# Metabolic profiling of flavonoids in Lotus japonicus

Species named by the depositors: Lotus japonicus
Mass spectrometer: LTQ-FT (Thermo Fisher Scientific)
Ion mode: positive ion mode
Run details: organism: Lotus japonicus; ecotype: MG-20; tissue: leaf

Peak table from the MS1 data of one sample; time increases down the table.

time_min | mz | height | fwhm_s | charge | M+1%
36.21 | 639.2031 | 1.6e4 | 8 | - | -
36.21 | 1048.7342 | 1.4e4 | 6 | 2 | 104
36.22 | 839.4877 | 1.7e4 | 21 | - | -
36.22 | 1118.6792 | 1.7e4 | 7 | - | -
36.24 | 839.0871 | 1.7e4 | 6 | 2 | 140
36.25 | 763.0812 | 2.2e4 | 6 | - | -
36.25 | 932.5438 | 1.6e4 | 6 | - | -
36.25 | 1102.6575 | 1.5e4 | 9 | - | -
36.27 | 763.2624 | 1.9e4 | 4 | - | -
36.28 | 344.1336 | 1.7e4 | 4 | - | -
36.30 | 249.2059 | 3.6e4 | 8 | - | -
36.30 | 811.9190 | 1.8e4 | 116 | - | -
36.31 | 839.2663 | 4.6e4 | 4 | - | -
36.32 | 328.1108 | 1.6e4 | 4 | - | -
36.32 | 457.2068 | 1.5e4 | 11 | - | -
36.32 | 235.1803 | 1.5e4 | 8 | - | -
36.33 | 378.0350 | 7.4e4 | 15 | - | -
36.33 | 475.2173 | 4.4e4 | 9 | 1 | 23
36.33 | 823.2990 | 3.5e4 | 8 | 1 | 33
36.33 | 1019.2662 | 3.4e4 | 10 | - | -
36.33 | 971.4091 | 2.8e4 | 7 | 1 | 46
36.33 | 855.2362 | 2.2e4 | 8 | - | -
36.33 | 319.0785 | 2.2e4 | 4 | - | -
36.33 | 966.4533 | 2.1e4 | 7 | 1 | 47
36.33 | 793.2888 | 1.4e4 | 11 | - | -
36.33 | 825.2258 | 1.4e4 | 8 | - | -
36.35 | 344.1339 | 3.7e4 | 10 | - | -
36.35 | 266.2325 | 3.0e4 | 7 | - | -
36.35 | 349.0892 | 2.4e4 | 6 | - | -
36.35 | 820.2903 | 2.1e4 | 7 | 2 | 105
36.35 | 746.2356 | 2.0e4 | 7 | 2 | 75
36.36 | 810.3955 | 8.5e4 | 2 | - | -
36.36 | 657.6771 | 1.7e4 | 8 | - | -
36.36 | 513.1731 | 1.5e4 | 9 | - | -
36.36 | 562.8431 | 1.5e4 | 23 | - | -
36.36 | 1020.2695 | 1.4e4 | 11 | 1 | 55
36.38 | 731.2307 | 3.0e4 | 8 | 2 | 71
36.38 | 677.1164 | 2.7e4 | 10 | - | -
36.38 | 675.1895 | 2.6e4 | 8 | - | -
36.38 | 839.3883 | 1.4e4 | 5 | - | -
